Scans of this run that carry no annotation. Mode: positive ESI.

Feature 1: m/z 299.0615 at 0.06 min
286.0110 ... 13 / 285.0283 ... 100 / 284.0333 ... 8 / 283.0484 ... 12
282.0924 ... 7 / 269.9780 ... 34 / 268.9957 ... 37 / 267.9914 ... 7
267.0167 ... 10 / 225.0425 ... 10 / 141.1699 ... 6 / 91.0578 ... 36
73.0472 ... 7

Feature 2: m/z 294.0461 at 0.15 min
294.0462 ... 20 / 289.0013 ... 3 / 287.0259 ... 7 / 285.0098 ... 39
284.0258 ... 8 / 271.0303 ... 32 / 269.0144 ... 100 / 268.9796 ... 8
266.9992 ... 6 / 266.0141 ... 4 / 255.0001 ... 3 / 252.9840 ... 5
239.0949 ... 3 / 150.0268 ... 4 / 149.0235 ... 4 / 91.0576 ... 5

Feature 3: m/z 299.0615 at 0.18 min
299.0641 ... 11 / 291.9473 ... 6 / 287.0063 ... 7 / 286.0093 ... 14
285.0289 ... 100 / 283.0493 ... 7 / 269.9789 ... 30 / 268.9985 ... 42
267.0196 ... 8 / 225.0426 ... 14 / 221.9913 ... 14 / 131.1195 ... 6
109.1134 ... 7 / 93.0554 ... 8 / 91.0579 ... 27 / 73.0476 ... 13
67.0405 ... 7

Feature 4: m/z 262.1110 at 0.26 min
239.1174 ... 2 / 239.0949 ... 100 / 232.0654 ... 1 / 223.0639 ... 2
221.0841 ... 9 / 116.0531 ... 2 / 114.0736 ... 5 / 109.0680 ... 2
93.0369 ... 1 / 91.0578 ... 75 / 75.0267 ... 1 / 73.0474 ... 23

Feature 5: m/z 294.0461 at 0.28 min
294.0466 ... 19 / 287.0259 ... 7 / 285.0100 ... 40 / 284.0253 ... 9
271.0302 ... 28 / 270.9985 ... 4 / 269.0143 ... 100 / 268.9798 ... 8
267.0011 ... 6 / 266.0146 ... 4 / 252.9837 ... 5 / 239.0950 ... 3
154.9780 ... 2 / 150.0271 ... 4 / 123.8562 ... 2 / 91.0577 ... 4

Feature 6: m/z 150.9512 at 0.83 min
150.9511 ... 13 / 138.9512 ... 22 / 136.0373 ... 2 / 135.9279 ... 6
128.0194 ... 4 / 120.9408 ... 11 / 114.0736 ... 10 / 109.0152 ... 4
108.9586 ... 6 / 105.9173 ... 4 / 100.0248 ... 2 / 95.0860 ... 2
93.0372 ... 3 / 91.0579 ... 100 / 90.9482 ... 9 / 88.9690 ... 2
87.9068 ... 2 / 73.0474 ... 24 / 72.9377 ... 9 / 71.9300 ... 2
70.9585 ... 2 / 61.0113 ... 58

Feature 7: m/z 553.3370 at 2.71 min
400.2916 ... 16 / 327.2000 ... 12 / 316.3204 ... 3 / 74.0971 ... 100

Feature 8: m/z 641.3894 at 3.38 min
488.3424 ... 14 / 415.2537 ... 11 / 303.3255 ... 1 / 177.1115 ... 2
133.0862 ... 5 / 89.0602 ... 4 / 74.0970 ... 100 / 57.0706 ... 5

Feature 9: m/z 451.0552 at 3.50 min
416.0367 ... 22 / 402.0587 ... 29 / 393.2093 ... 100 / 388.1697 ... 4
384.0486 ... 37 / 380.0169 ... 7 / 366.0420 ... 8 / 357.0394 ... 7
354.0551 ... 26 / 350.0607 ... 10 / 336.0475 ... 8 / 314.9908 ... 12
301.0305 ... 13 / 299.0170 ... 5 / 250.9968 ... 14 / 235.2534 ... 5

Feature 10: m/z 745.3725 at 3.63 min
355.2013 ... 100 / 224.1282 ... 2 / 212.1282 ... 14 / 144.0809 ... 26

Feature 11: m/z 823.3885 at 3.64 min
358.8681 ... 2 / 355.2436 ... 2 / 355.2016 ... 100 / 355.1529 ... 5
212.1289 ... 13 / 144.0807 ... 23 / 100.9059 ... 2 / 73.0038 ... 2

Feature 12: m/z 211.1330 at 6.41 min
211.1316 ... 86 / 193.1583 ... 7 / 193.1221 ... 9 / 165.1270 ... 10
153.0911 ... 81 / 151.1118 ... 15 / 141.0914 ... 7 / 127.0747 ... 4
125.0963 ... 14 / 123.1163 ... 3 / 123.0807 ... 100 / 113.0594 ... 6
111.0445 ... 17 / 109.1008 ... 4 / 107.0852 ... 6 / 98.0599 ... 4
95.0860 ... 7 / 86.0969 ... 10 / 81.0700 ... 5 / 71.0498 ... 15
70.0658 ... 9 / 69.0704 ... 7

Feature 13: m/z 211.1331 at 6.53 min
211.1314 ... 75 / 193.1580 ... 8 / 193.1221 ... 8 / 169.1214 ... 5
165.1271 ... 9 / 153.0911 ... 77 / 151.1119 ... 13 / 141.0905 ... 4
127.0746 ... 4 / 125.0961 ... 16 / 123.1164 ... 6 / 123.0806 ... 100
111.0801 ... 4 / 111.0445 ... 21 / 107.0851 ... 5 / 95.0859 ... 10
86.0969 ... 9 / 81.0703 ... 4 / 71.0498 ... 10 / 70.0658 ... 11
69.0706 ... 8 / 67.0544 ... 4

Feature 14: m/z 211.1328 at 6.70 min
211.1302 ... 75 / 193.1589 ... 7 / 193.1222 ... 9 / 193.1007 ... 6
165.1274 ... 11 / 153.0910 ... 83 / 151.1117 ... 16 / 141.0912 ... 6
127.0755 ... 5 / 125.0962 ... 19 / 123.1168 ... 7 / 123.0806 ... 100
113.0602 ... 5 / 111.0443 ... 19 / 107.0857 ... 8 / 98.0604 ... 7
95.0858 ... 10 / 86.0969 ... 18 / 81.0704 ... 5 / 71.0498 ... 14
70.0657 ... 22 / 69.0705 ... 6

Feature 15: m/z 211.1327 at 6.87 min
211.1306 ... 76 / 193.1586 ... 9 / 193.1223 ... 10 / 165.1275 ... 12
153.0911 ... 79 / 151.1118 ... 15 / 141.0908 ... 6 / 133.1009 ... 5
125.0962 ... 16 / 123.0806 ... 100 / 113.0598 ... 7 / 111.0445 ... 19
109.1013 ... 5 / 107.0858 ... 8 / 98.0603 ... 6 / 95.0857 ... 12
93.0702 ... 5 / 86.0969 ... 15 / 81.0703 ... 7 / 71.0496 ... 16
70.0657 ... 19 / 69.0707 ... 7

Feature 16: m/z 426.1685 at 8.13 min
353.0788 ... 16 / 335.0685 ... 6 / 320.0464 ... 3 / 255.0416 ... 52
255.0077 ... 3 / 218.8107 ... 1 / 215.0101 ... 3 / 74.0970 ... 100
57.0706 ... 10

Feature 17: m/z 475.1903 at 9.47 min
475.1908 ... 100 / 457.4617 ... 4 / 121.1014 ... 4 / 117.0127 ... 4
78.8958 ... 3 / 74.0970 ... 11 / 54.0528 ... 4 / 51.0123 ... 4

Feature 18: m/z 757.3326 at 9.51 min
757.3321 ... 100 / 729.3362 ... 3 / 713.3407 ... 1 / 646.2641 ... 11
600.2621 ... 3 / 557.2140 ... 2 / 490.2086 ... 5 / 421.2436 ... 1
421.1837 ... 11 / 379.1375 ... 1 / 372.3582 ... 1 / 317.0107 ... 1
315.0714 ... 2 / 314.0660 ... 2 / 310.1173 ... 1 / 220.7895 ... 1
106.9787 ... 1

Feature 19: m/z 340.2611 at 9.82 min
217.1663 ... 3 / 211.1109 ... 2 / 155.0468 ... 4 / 116.9952 ... 1
98.9846 ... 39 / 74.0970 ... 100 / 57.0706 ... 10

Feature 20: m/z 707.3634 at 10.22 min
689.3923 ... 7 / 675.4077 ... 40 / 657.3862 ... 6 / 587.4130 ... 100
543.3889 ... 3 / 515.3260 ... 3 / 493.3140 ... 34 / 475.3031 ... 11
461.2876 ... 53 / 443.2749 ... 13 / 331.1685 ... 2 / 303.3339 ... 3
283.1133 ... 3 / 239.0857 ... 7 / 195.0589 ... 3 / 176.8476 ... 3
176.8321 ... 4 / 142.9380 ... 9 / 74.0967 ... 3

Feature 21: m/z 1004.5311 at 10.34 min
936.5446 ... 100 / 636.3114 ... 19 / 618.3047 ... 5 / 607.3975 ... 8
596.3171 ... 4 / 453.2256 ... 9 / 451.2420 ... 4 / 441.2607 ... 5
429.2615 ... 20 / 427.2451 ... 8 / 419.2167 ... 5 / 409.2347 ... 22
397.2349 ... 24 / 381.2413 ... 9 / 345.2037 ... 11 / 320.1100 ... 5
214.0452 ... 15 / 213.0372 ... 11 / 209.0419 ... 11 / 202.0455 ... 4
174.0506 ... 12 / 104.0572 ... 4

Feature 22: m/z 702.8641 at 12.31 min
362.9260 ... 7 / 294.9393 ... 2 / 226.9515 ... 100 / 206.8618 ... 1
158.9642 ... 63 / 133.0858 ... 2 / 129.9873 ... 2 / 90.9771 ... 68
89.0603 ... 4 / 74.0970 ... 3 / 64.9781 ... 3

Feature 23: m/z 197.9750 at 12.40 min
142.1590 ... 30 / 129.9876 ... 73 / 90.9772 ... 10 / 85.9984 ... 4
83.0862 ... 3 / 69.0705 ... 3 / 62.9824 ... 100 / 57.0705 ... 2
55.0550 ... 1

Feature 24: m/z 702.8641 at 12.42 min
362.9261 ... 5 / 294.9383 ... 3 / 226.9515 ... 100 / 158.9642 ... 58
133.0862 ... 1 / 90.9771 ... 66 / 89.0602 ... 3 / 74.0969 ... 2
64.9779 ... 2

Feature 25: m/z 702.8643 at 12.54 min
362.9258 ... 6 / 294.9392 ... 2 / 226.9514 ... 100 / 217.7952 ... 3
158.9641 ... 60 / 133.0861 ... 1 / 129.9878 ... 1 / 90.9771 ... 67
89.0601 ... 3 / 74.0970 ... 1 / 64.9779 ... 1

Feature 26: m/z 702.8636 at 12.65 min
362.9258 ... 6 / 303.3108 ... 1 / 294.9386 ... 3 / 226.9515 ... 100
158.9641 ... 63 / 129.9876 ... 1 / 90.9771 ... 71 / 89.0602 ... 2
74.0970 ... 1

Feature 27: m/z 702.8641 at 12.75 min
362.9264 ... 6 / 294.9380 ... 3 / 226.9515 ... 100 / 226.9308 ... 2
158.9642 ... 60 / 90.9771 ... 69 / 89.0603 ... 2

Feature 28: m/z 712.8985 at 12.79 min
633.4559 ... 2 / 520.2265 ... 1 / 304.9732 ... 20 / 265.9622 ... 50
237.9674 ... 3 / 236.9862 ... 8 / 226.9512 ... 14 / 202.0306 ... 1
197.9749 ... 20 / 169.9792 ... 1 / 158.9641 ... 13 / 151.9698 ... 2
129.9877 ... 100 / 90.9771 ... 28 / 74.8959 ... 1 / 74.0971 ... 5
64.9780 ... 4 / 62.9824 ... 13

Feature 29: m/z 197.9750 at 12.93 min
142.1592 ... 23 / 129.9877 ... 70 / 90.9772 ... 11 / 85.9982 ... 4
83.0860 ... 2 / 69.0706 ... 2 / 62.9824 ... 100 / 57.0707 ... 2

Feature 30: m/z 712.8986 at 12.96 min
304.9736 ... 18 / 301.8028 ... 1 / 265.9622 ... 45 / 237.9674 ... 2
236.9862 ... 9 / 226.9518 ... 13 / 198.9575 ... 2 / 197.9750 ... 16
169.9804 ... 2 / 158.9641 ... 14 / 151.9698 ... 2 / 149.9979 ... 1
129.9877 ... 100 / 90.9772 ... 28 / 85.9983 ... 1 / 74.0970 ... 7
64.9781 ... 3 / 62.9824 ... 14

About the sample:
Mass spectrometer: Q Exactive HF
Preparation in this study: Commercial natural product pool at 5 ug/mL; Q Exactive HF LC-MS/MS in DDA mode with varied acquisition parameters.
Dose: 5 ug/mL
Material: commercial natural products pool
Method: DDA, AGC target 5E6
Title: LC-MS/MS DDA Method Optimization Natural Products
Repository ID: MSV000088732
